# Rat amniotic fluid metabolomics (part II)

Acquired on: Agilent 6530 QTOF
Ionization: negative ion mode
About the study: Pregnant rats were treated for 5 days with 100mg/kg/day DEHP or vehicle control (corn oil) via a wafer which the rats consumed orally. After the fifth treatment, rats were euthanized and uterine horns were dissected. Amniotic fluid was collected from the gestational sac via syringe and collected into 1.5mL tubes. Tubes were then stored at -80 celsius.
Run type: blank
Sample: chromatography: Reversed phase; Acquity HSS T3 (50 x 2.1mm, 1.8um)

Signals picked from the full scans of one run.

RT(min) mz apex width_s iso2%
2.83 215.035 2.2e3 17 -
2.84 329.086 1.5e3 2 -
2.84 233.014 1.8e3 13 -
2.85 180.973 2.3e3 59 -
2.89 295.959 3.2e3 7 -
2.89 297.955 1.6e3 5 -
2.90 229.070 1.8e3 6 -
2.91 260.024 5.5e3 5 -
2.92 185.043 3.6e3 10 -
2.92 283.264 1.7e3 147 -
2.94 178.977 1.6e3 16 -
2.96 285.004 2.8e3 8 -
2.98 240.978 8.1e3 7 -
2.99 302.951 2.5e3 4 -
2.99 87.046 2.1e3 8 -
2.99 232.942 1.7e3 3 -
2.99 308.966 1.7e3 6 -
2.99 230.952 4.0e3 7 -
3.00 194.046 3.8e3 5 -
3.00 302.948 2.8e3 6 -
3.01 343.069 2.0e3 3 -
3.04 218.981 1.7e3 15 -
3.06 203.997 2.1e3 7 -
3.09 181.992 9.6e3 14 7
3.15 242.943 3.9e3 28 -
3.15 164.932 3.4e3 55 -
3.15 248.959 1.6e3 9 -
3.19 344.997 1.8e3 22 -
3.20 356.099 3.0e3 4 -
3.21 195.052 3.0e3 5 -
3.22 255.233 1.7e3 174 -
3.24 211.083 3.6e3 16 -
3.24 248.962 1.4e3 20 -
3.27 218.103 9.5e3 11 -
3.27 286.091 1.4e3 10 -
3.29 446.994 7.7e3 4 12
3.29 269.961 4.6e3 6 -
3.29 347.977 2.6e3 6 -
3.29 271.958 2.0e3 6 -
3.29 407.983 1.8e3 5 -
3.29 324.015 3.4e3 6 -
3.29 341.964 3.0e3 5 -
3.30 409.952 1.6e3 6 -
3.30 210.995 1.6e3 4 -
3.32 176.037 1.9e3 6 -
3.38 194.046 5.8e3 6 -
3.38 236.990 1.5e3 9 -
3.39 253.031 2.3e3 10 -
3.39 124.040 2.7e3 13 -
3.39 315.006 1.8e3 8 -
3.42 868.370 1.4e3 4 -
3.44 278.114 2.0e3 8 -
3.44 344.998 1.7e3 12 -
3.44 627.253 6.8e3 7 10
3.45 649.236 1.7e3 5 -
3.46 315.002 1.5e3 7 -
3.47 352.047 5.2e3 11 -
3.47 247.013 3.8e3 10 -
3.48 175.012 8.2e3 11 -
3.48 229.069 7.1e3 9 -
3.48 177.012 2.9e3 11 -
3.48 708.378 2.2e3 5 -
3.49 369.199 1.5e3 3 -
3.49 343.065 1.5e3 5 -
3.49 71.051 3.2e3 11 -
3.50 343.125 5.2e3 4 33
3.51 253.119 3.1e3 4 -
3.52 339.056 2.9e3 4 -
3.52 274.056 1.9e3 2 -
3.53 487.113 3.7e3 8 -
3.53 265.131 3.1e3 5 -
3.54 370.078 5.6e3 7 -
3.54 438.075 4.3e3 8 37
3.54 323.023 2.1e3 7 -
3.54 147.065 1.8e3 5 -
3.54 303.073 1.6e3 6 -
3.55 145.051 1.0e4 5 -
3.55 301.066 3.3e3 8 -
3.55 653.201 2.2e3 5 -
3.55 242.056 1.8e3 7 -
3.55 717.193 1.8e3 7 -
3.55 667.176 1.4e3 5 44
3.56 214.001 6.8e3 7 -
3.56 649.209 6.5e3 5 97
3.56 221.093 5.5e3 6 -
3.56 489.109 3.2e3 8 -
3.56 204.212 1.8e3 7 -
3.56 483.092 1.8e3 8 -
3.56 883.293 1.8e3 5 49
3.56 868.265 1.7e3 5 -
3.56 839.310 1.7e3 5 -
3.56 881.291 1.5e3 6 -
3.57 411.164 9.9e3 5 -
3.57 273.065 8.7e3 9 -
3.57 491.123 7.2e3 7 59
3.57 655.226 6.6e3 6 87
3.57 433.147 5.0e3 6 -
3.57 877.277 3.5e3 5 46
3.57 875.281 2.6e3 5 -
3.57 249.088 2.3e3 7 -
3.57 659.215 2.1e3 6 -
3.57 870.259 1.9e3 5 55
3.57 841.305 1.9e3 5 54
3.57 265.036 1.8e3 8 -
3.57 207.077 1.6e3 5 -
3.58 299.070 6.9e3 8 -
3.59 497.141 4.4e3 7 64
3.59 243.051 2.1e3 4 -
3.59 274.064 1.7e3 5 -
3.59 272.073 4.8e3 10 -
3.59 481.096 2.1e3 8 -
3.60 333.040 6.7e3 10 40
3.60 559.113 1.5e3 8 -
3.61 339.059 4.8e3 11 -
3.61 526.233 2.2e3 5 -
3.62 401.028 2.2e3 5 -
3.62 329.028 1.7e3 6 -
3.63 239.008 1.9e3 4 -
3.64 315.095 1.9e3 10 -
3.64 293.066 2.0e3 5 -
3.65 201.038 2.8e3 4 -
3.65 229.069 1.7e3 3 -
3.69 247.026 2.0e3 10 -
3.70 146.982 2.9e3 12 -
3.73 190.928 1.4e3 38 -
3.74 230.013 4.0e3 5 -
3.79 218.989 1.9e3 11 -
3.79 239.008 1.6e3 5 -
3.80 249.037 3.9e3 6 -
3.84 422.113 3.6e3 4 14
3.85 397.220 5.4e3 7 -
3.85 308.136 5.0e3 5 -
3.86 264.110 1.0e4 5 -
3.86 473.193 3.8e3 3 30
3.86 332.098 1.7e3 5 -
3.89 283.264 1.6e3 51 -
3.90 261.008 2.5e3 10 -
3.90 230.995 2.1e3 5 -
3.94 157.048 3.0e3 12 -
3.95 102.957 2.2e3 36 -
3.97 370.078 6.1e3 6 -
3.99 181.055 1.7e3 6 -
3.99 310.931 1.7e3 36 -
4.04 212.002 9.6e3 6 6
4.04 779.418 1.6e3 5 -
4.04 196.054 1.5e3 4 -
4.05 190.054 4.0e3 10 -
4.05 224.055 2.3e3 6 -
4.06 232.916 1.5e3 34 -
4.09 245.129 8.6e3 5 -
4.09 201.038 2.2e3 6 -
4.09 281.106 1.5e3 6 -
4.10 186.056 9.6e3 6 -
4.10 157.012 4.5e3 22 -
4.10 291.131 3.4e3 5 -
4.11 187.060 2.3e3 9 -
4.14 166.925 1.6e3 39 -
4.16 233.012 1.7e3 9 -
4.17 661.282 1.7e3 6 57
4.18 276.000 9.4e3 8 12
4.18 625.306 6.7e3 7 7
4.18 248.961 1.9e3 32 -
4.19 180.972 2.7e3 39 -
4.19 616.343 1.5e3 4 -
4.20 242.943 4.7e3 39 -
4.20 178.976 1.8e3 40 -
4.21 503.263 2.9e3 4 -
4.24 158.082 3.0e3 11 -
4.24 331.061 9.5e3 6 -
4.24 367.038 9.2e3 5 35
4.28 85.067 1.9e3 9 -
4.29 259.129 4.2e3 11 -
4.29 189.011 3.8e3 10 -
4.29 248.985 2.7e3 11 -
4.29 339.062 1.7e3 7 -
4.29 265.030 4.3e3 12 -
4.29 349.089 3.1e3 7 -
4.29 433.147 2.6e3 5 -
4.29 427.129 1.9e3 5 -
4.29 411.057 1.8e3 9 -
4.29 147.066 1.6e3 8 -
4.29 585.190 1.5e3 4 -
4.30 259.013 8.8e3 12 -
4.30 343.071 5.1e3 7 -
4.30 495.117 1.6e3 5 -
4.30 254.930 1.5e3 6 -
4.32 327.002 3.3e3 13 -
4.32 299.115 1.6e3 5 -
4.33 241.069 4.8e3 10 -
4.38 305.063 2.3e3 4 -
4.38 145.043 1.6e3 5 -
4.38 299.122 1.4e3 3 -
4.39 331.103 5.3e3 6 -
4.40 355.064 1.6e3 5 -
4.41 381.104 8.9e3 4 -
4.41 247.044 4.6e3 6 -
4.41 469.205 4.5e3 8 -
4.41 237.016 2.8e3 6 -
4.41 276.958 1.5e3 5 -
4.43 291.081 3.2e3 9 -
4.43 622.777 2.1e3 4 -
4.49 310.930 1.7e3 16 -
4.49 157.012 2.7e3 16 -
4.51 164.928 4.0e3 17 -
4.51 146.982 1.9e3 14 -
4.54 102.957 2.3e3 14 -
4.54 242.944 4.3e3 19 -
4.56 281.112 3.1e3 9 -
4.59 348.052 2.3e3 5 -
4.62 138.056 1.6e3 8 -
4.65 240.981 5.4e3 5 -
4.65 241.069 4.2e3 14 -
4.66 265.030 4.1e3 14 -
4.66 327.000 3.0e3 5 -
4.68 189.011 3.8e3 13 -
4.68 327.002 2.7e3 15 -
4.68 411.058 2.5e3 7 -
4.68 225.044 1.9e3 8 -
4.68 495.116 1.6e3 5 -
4.69 259.013 9.3e3 13 -
4.69 343.071 6.6e3 6 -
4.69 349.088 4.3e3 6 -
4.69 427.129 2.8e3 5 -
4.69 339.060 2.0e3 6 -
4.69 433.146 3.5e3 5 -
4.69 245.012 1.8e3 6 -
4.69 349.014 1.4e3 6 -
4.70 254.927 2.5e3 5 -
4.70 248.989 2.3e3 8 -
4.70 160.842 1.9e3 11 -
4.71 85.067 1.7e3 9 -
4.72 482.140 1.7e3 7 -
4.72 256.931 1.6e3 4 -
4.73 392.066 2.5e3 7 -
4.73 476.123 1.5e3 8 -
4.73 955.977 1.5e3 7 -
4.75 308.113 3.9e3 7 9
4.75 162.839 1.7e3 11 -
4.75 388.056 1.4e3 7 -
4.75 398.083 2.0e3 8 -
4.76 214.028 3.4e3 8 -
4.78 357.109 4.9e3 6 -
4.78 134.061 2.4e3 6 -
4.78 181.053 1.6e3 3 -
4.79 379.091 7.4e3 6 -
4.79 236.009 7.0e3 8 -
4.79 524.769 6.7e3 4 -
4.79 542.757 3.7e3 4 -
4.80 308.009 3.5e3 7 -
4.80 238.007 2.4e3 7 -
4.80 314.025 2.1e3 6 -
4.80 290.064 2.1e3 6 -
4.81 275.022 1.7e3 8 -
4.83 169.991 2.0e3 5 -
4.85 287.023 8.9e3 6 9
4.90 822.459 2.5e3 4 -
4.91 245.012 2.2e3 7 -
4.91 146.982 2.1e3 28 -
4.91 188.034 1.5e3 7 -
4.95 755.417 2.9e3 4 -
4.96 233.012 2.5e3 6 -
4.96 713.394 2.1e3 4 -
5.00 102.957 2.3e3 28 -
5.02 242.943 5.1e3 27 -
5.03 293.114 5.1e3 10 -
5.03 273.007 2.0e3 10 -
5.03 310.931 1.7e3 21 -
5.03 248.963 1.6e3 19 -
5.04 157.012 2.9e3 27 -
5.04 232.916 1.5e3 23 -
5.05 187.008 3.3e3 6 -
5.07 180.973 3.4e3 29 -
5.08 178.976 1.6e3 37 -
5.09 390.059 1.8e3 4 -
5.11 255.233 1.6e3 86 -
5.20 393.062 3.5e3 6 -
5.20 321.062 4.8e3 7 32
5.20 527.214 2.8e3 5 -
5.20 549.197 2.0e3 6 -
5.20 145.062 2.0e3 7 -
5.20 461.049 1.9e3 5 -
5.21 299.080 2.8e3 6 32
5.21 399.078 2.8e3 7 -
5.21 375.115 1.6e3 7 -
5.22 261.103 3.9e3 5 -
5.22 248.961 1.6e3 6 -
5.25 522.282 4.9e3 4 36
5.25 554.292 3.7e3 4 -
5.25 544.262 1.7e3 4 -
5.25 249.051 5.0e3 4 -
5.25 460.240 1.6e3 5 -
5.26 194.996 9.0e3 4 35
5.27 273.011 3.6e3 6 -
5.28 266.995 7.4e3 5 -
5.28 334.983 2.7e3 6 -
5.28 359.035 2.1e3 4 -
5.31 409.005 2.7e3 5 -
5.32 246.964 3.4e3 24 -
5.35 606.999 3.9e3 4 22
5.35 464.990 3.9e3 5 -
5.35 384.952 3.4e3 22 -
5.35 160.842 2.2e3 3 -
5.35 162.839 1.9e3 5 -
5.35 244.966 8.7e3 26 -
5.35 458.974 4.5e3 5 18
5.35 526.960 2.1e3 6 -
5.35 600.982 2.1e3 5 19
5.35 107.050 1.6e3 6 -
5.37 316.965 9.3e3 9 -
5.38 322.982 4.2e3 10 -
5.38 306.938 2.2e3 20 -
5.38 256.992 2.1e3 7 -
5.46 199.059 2.6e3 6 -
5.48 144.012 2.3e3 5 -
5.48 59.015 1.5e3 5 -
5.50 422.975 5.2e3 8 -
5.50 448.946 1.5e3 7 -
5.63 151.040 2.5e3 6 -
5.65 283.264 1.6e3 240 -
5.70 159.066 2.2e3 6 -
5.83 771.379 2.5e3 7 -
5.85 375.131 1.7e3 7 -
5.87 558.728 3.1e3 5 -
5.87 130.963 1.7e3 7 -
5.88 599.317 1.5e3 5 -
5.89 178.976 1.7e3 27 -
5.92 245.049 5.8e3 6 -
5.92 290.060 2.1e3 5 -
5.95 241.119 4.2e3 6 -
5.95 232.915 1.6e3 42 -
6.07 747.883 1.5e3 5 -
6.08 243.171 2.7e3 5 -
6.13 215.003 1.1e4 8 -
6.14 199.058 2.2e3 10 -
6.15 557.293 1.5e3 4 -
6.16 261.125 1.5e3 5 -
6.18 405.178 4.2e3 5 -
6.20 262.034 1.9e3 8 -
6.25 232.914 1.5e3 5 -
6.26 241.119 3.6e3 7 -
6.29 432.981 4.7e3 5 52
6.29 430.984 3.6e3 6 -
6.30 441.013 1.5e3 5 -
6.35 397.106 2.0e3 6 38
6.35 429.117 2.5e3 6 -
6.36 189.028 1.5e3 8 -
6.38 199.058 3.0e3 8 -
6.39 576.275 2.4e3 5 -
6.39 566.248 1.7e3 4 -
6.43 653.278 1.6e3 4 -
6.44 663.307 2.5e3 4 -
6.48 248.962 1.9e3 65 -
6.50 252.045 1.1e4 5 -
6.57 734.345 3.5e3 4 15
6.57 724.316 2.9e3 4 45
6.57 688.336 1.9e3 3 -
6.58 226.018 6.0e3 7 -
6.59 146.982 1.7e3 68 -
6.60 413.122 3.3e3 6 -
6.60 823.372 2.3e3 6 -
6.60 381.111 2.3e3 6 -
6.61 157.011 2.9e3 49 -
6.62 791.362 2.7e3 6 -
6.63 243.171 7.7e3 4 -
6.64 762.320 3.9e3 4 19
6.64 89.025 1.7e3 26 -
6.66 283.083 6.9e3 6 -
6.66 241.119 5.1e3 7 -
6.68 164.928 4.3e3 185 -
6.70 319.050 1.6e3 6 -
6.71 982.990 2.8e3 56 -
6.73 304.914 1.8e3 172 -
6.75 955.972 4.8e3 55 -
6.77 729.389 3.2e3 5 10
6.81 172.097 2.0e3 5 -
6.82 174.056 6.4e3 13 -
6.82 175.056 1.8e3 4 -
6.86 957.970 1.6e3 56 -
6.89 207.013 6.0e3 7 -
6.90 248.961 2.0e3 54 -
6.93 339.166 1.5e3 6 -
6.95 266.994 1.6e3 7 -
6.96 256.959 1.7e3 7 -
6.98 138.020 1.8e3 5 -
7.01 243.134 2.0e3 5 -
7.05 211.061 3.5e3 6 -
7.06 233.038 5.0e3 3 -
7.06 443.109 1.5e3 3 -
7.10 232.995 7.3e3 6 13
7.11 207.013 2.8e3 10 -
7.13 232.915 1.7e3 125 -
7.16 172.097 3.3e3 5 -
7.19 217.018 9.6e3 8 -
7.20 201.006 1.9e3 16 -
7.30 242.993 4.6e3 7 -
7.36 280.993 2.5e3 6 104
7.39 272.054 5.4e3 6 -
7.39 262.025 1.9e3 6 -
7.40 195.066 2.4e3 5 -
7.40 435.103 1.4e3 5 -
